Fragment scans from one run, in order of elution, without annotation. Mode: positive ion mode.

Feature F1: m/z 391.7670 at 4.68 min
Product m/z	int %
81.0690	14
89.0598	16
123.1157	16
185.1427	14
229.1430	100
230.1456	27
389.1629	38

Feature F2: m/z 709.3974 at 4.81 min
Product m/z	int %
177.1109	5
296.1641	5
302.1731	5
467.2046	10
468.2263	5
489.1995	21
490.2083	6
533.1661	11
534.1721	10
545.1498	5
707.3919	6
709.3995	100

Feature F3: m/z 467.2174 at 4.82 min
Product m/z	int %
81.0692	4
95.0845	8
133.0275	3
137.1315	29
138.1344	3
148.0382	12
149.0223	100
150.0258	9
154.1581	8
166.0489	29
167.0519	3
178.0489	7
284.1638	20
285.1674	4
296.0551	3
302.1742	9
303.1772	2
314.0656	6
449.2070	10
450.2103	3
467.2177	4

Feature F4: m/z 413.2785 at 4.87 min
Product m/z	int %
261.1348	10
413.2761	100

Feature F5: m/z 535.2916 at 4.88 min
Product m/z	int %
121.0721	27
137.1308	52
149.0233	41
166.0493	23
208.1684	39
255.1170	28
373.2085	35
533.1224	22
533.3301	100

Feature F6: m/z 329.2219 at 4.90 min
Product m/z	int %
81.0689	4
95.0848	10
105.0324	100
106.0364	7
122.0593	18
134.0588	6
137.1314	27
138.1356	3
154.1582	10
258.1855	13
259.1854	3
329.2224	8

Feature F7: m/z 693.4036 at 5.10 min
Product m/z	int %
199.1326	4
213.1475	11
693.4046	100

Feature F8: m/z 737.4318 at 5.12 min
Product m/z	int %
213.1459	5
351.2073	4
413.1768	6
576.7413	3
737.4311	100

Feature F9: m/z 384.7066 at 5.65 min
Product m/z	int %
81.0692	2
95.0846	7
121.0273	7
130.0268	2
133.0269	4
137.1312	19
138.1352	3
148.0391	18
149.0222	100
150.0258	7
154.1579	6
165.0643	4
166.0492	21
167.0510	2
225.1093	2
234.1112	2
284.1634	12
296.0537	2
301.1920	4
302.1738	5
314.0654	2

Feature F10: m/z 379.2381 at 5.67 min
Product m/z	int %
77.0382	2
81.0697	3
95.0853	6
105.0324	100
106.0350	7
122.0590	30
134.0595	9
137.1307	21
138.1339	3
154.1570	16
155.1606	2
171.0984	4
258.1850	17
259.1884	2
265.0813	2
379.2390	6

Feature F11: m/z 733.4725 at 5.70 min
Product m/z	int %
87.0453	3
323.2581	13
324.2604	6
377.1854	13
701.4207	4
730.4410	10
731.4416	11
733.4702	100

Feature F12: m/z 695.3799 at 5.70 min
Product m/z	int %
323.2577	20
324.2585	8
691.4550	8
692.4276	5
695.3777	100

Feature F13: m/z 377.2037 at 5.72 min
Product m/z	int %
128.9568	5
134.9816	63
171.0984	80
172.1022	4
217.0596	29
218.0664	5
235.0712	11
265.0798	100
266.0853	5

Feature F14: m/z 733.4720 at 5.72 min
Product m/z	int %
323.2579	11
324.2608	4
730.4299	7
731.4550	7
733.4700	100

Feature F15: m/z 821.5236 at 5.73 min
Product m/z	int %
89.0589	1
133.0842	1
323.2581	6
324.2602	2
818.4971	3
819.5060	5
821.5242	100

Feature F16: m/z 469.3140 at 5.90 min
Product m/z	int %
101.0945	1
129.0529	2
171.0611	15
173.0760	6
215.0880	3
259.1140	29
260.1176	4
261.1316	4
262.1324	1
321.2370	2
363.2505	2
365.2616	2
366.2628	2
401.2228	2
467.2983	13
469.3128	100

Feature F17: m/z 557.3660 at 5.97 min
Product m/z	int %
128.9505	4
215.0869	11
259.1128	9
303.1418	6
347.1744	4
554.3320	19
554.8351	8
555.3494	100
557.3628	57

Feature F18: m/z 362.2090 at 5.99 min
Product m/z	int %
77.0376	7
81.0699	11
95.0840	28
105.0330	86
106.0360	10
120.0430	8
121.0264	13
122.0578	9
133.0278	12
135.1192	10
137.1309	60
148.0389	49
149.0228	100
150.0258	13
154.1552	11
165.0647	13
166.0486	28
203.1112	17
204.1126	5
255.1377	11
256.1411	6
284.1646	66
285.1740	11
296.0526	6
301.1929	10

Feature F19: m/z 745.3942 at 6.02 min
Product m/z	int %
647.0903	1
745.3942	100

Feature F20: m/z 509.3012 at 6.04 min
Product m/z	int %
165.1265	7
277.2162	13
278.2186	7
287.0628	6
295.2220	10
323.2554	6
339.2508	14
506.2890	6
509.3015	100

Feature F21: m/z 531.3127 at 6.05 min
Product m/z	int %
277.2162	4
284.1809	4
295.2249	5
339.2506	6
529.3026	5
531.3132	100

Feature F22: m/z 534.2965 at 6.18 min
Product m/z	int %
81.0700	5
95.0835	12
130.0280	8
133.0250	5
137.1305	60
138.1344	14
148.0385	17
149.0226	100
150.0290	4
154.1575	28
165.0653	15
166.0491	48
178.0472	10
283.1782	10
284.1658	25
300.2048	5
301.1883	16
302.1760	27
303.1768	6
430.2120	9
437.3155	7
448.2216	67
449.2159	22
450.2124	5
452.2758	7
466.2312	8
532.3252	4
534.2964	9

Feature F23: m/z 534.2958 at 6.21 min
Product m/z	int %
81.0684	10
95.0844	8
137.1314	66
138.1343	9
148.0374	21
149.0228	100
150.0238	14
154.1580	15
159.0518	4
165.0646	5
166.0493	40
178.0506	12
283.1804	7
284.1637	18
301.1892	8
302.1729	20
303.1819	4
314.0723	5
319.2080	4
430.2129	12
448.2211	48
449.2148	12
450.2145	5
454.3348	4
466.2268	12
467.2274	6
532.3239	5
534.2929	4

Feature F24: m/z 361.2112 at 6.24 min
Product m/z	int %
118.9856	14
149.0207	9
171.0983	83
172.1000	4
249.0854	100
250.0880	10
284.1658	4
361.2128	24

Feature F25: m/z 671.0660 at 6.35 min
Product m/z	int %
133.0857	9
216.9260	5
307.2604	12
627.0352	6
641.1282	8
651.8749	5
652.1349	12
669.0630	9
671.0639	100

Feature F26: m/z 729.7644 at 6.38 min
Product m/z	int %
89.0592	8
109.0996	2
133.0849	4
177.1106	4
307.2609	13
308.2672	5
427.2103	2
525.2914	2
537.2935	2
685.4030	7
685.7332	6
686.0833	3
696.1390	2
713.3904	2
727.4153	6
727.7541	5
728.0866	2
729.7631	100

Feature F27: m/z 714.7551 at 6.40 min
Product m/z	int %
81.0707	4
89.0594	4
133.0873	6
226.9524	3
307.2614	14
308.2678	8
349.1814	3
515.8876	3
525.2840	4
569.3154	3
599.6556	3
657.3561	3
670.7213	4
671.0605	9
671.3936	3
685.1372	3
696.4089	4
696.6586	4
711.4183	4
713.0869	4
714.7540	100

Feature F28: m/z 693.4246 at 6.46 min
Product m/z	int %
133.0849	9
307.2639	12
525.2895	4
582.3085	4
690.0749	8
690.4037	10
691.4189	5
693.4228	100

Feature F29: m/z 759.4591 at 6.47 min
Product m/z	int %
89.0581	3
95.0857	1
133.0847	3
140.0648	3
158.9664	2
177.1101	2
226.9538	1
263.2408	2
307.2621	12
308.2605	2
569.3112	1
693.4304	2
694.4280	1
701.4011	1
734.4316	2
734.7783	1
756.4589	3
756.7707	2
757.4377	1
759.4606	100

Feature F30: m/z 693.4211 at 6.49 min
Product m/z	int %
89.0568	1
95.0843	1
133.0848	5
177.1117	2
226.9492	1
263.2371	1
307.2630	11
308.2643	4
602.3544	1
602.6833	1
613.3542	1
627.3834	1
646.0487	4
646.3857	2
646.7171	2
652.3699	1
675.3937	2
675.7328	2
676.0604	1
689.7031	1
690.0752	11
690.4099	17
690.7438	14
690.9160	2
691.0801	8
691.4106	2
691.7506	2
693.4208	100

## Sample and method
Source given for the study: Marine Sediment
MS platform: impact
Material: marine reef sediment
Method: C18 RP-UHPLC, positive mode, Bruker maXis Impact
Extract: 50% methanol
Data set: SEED Sediment Samples Dec 2018
Repository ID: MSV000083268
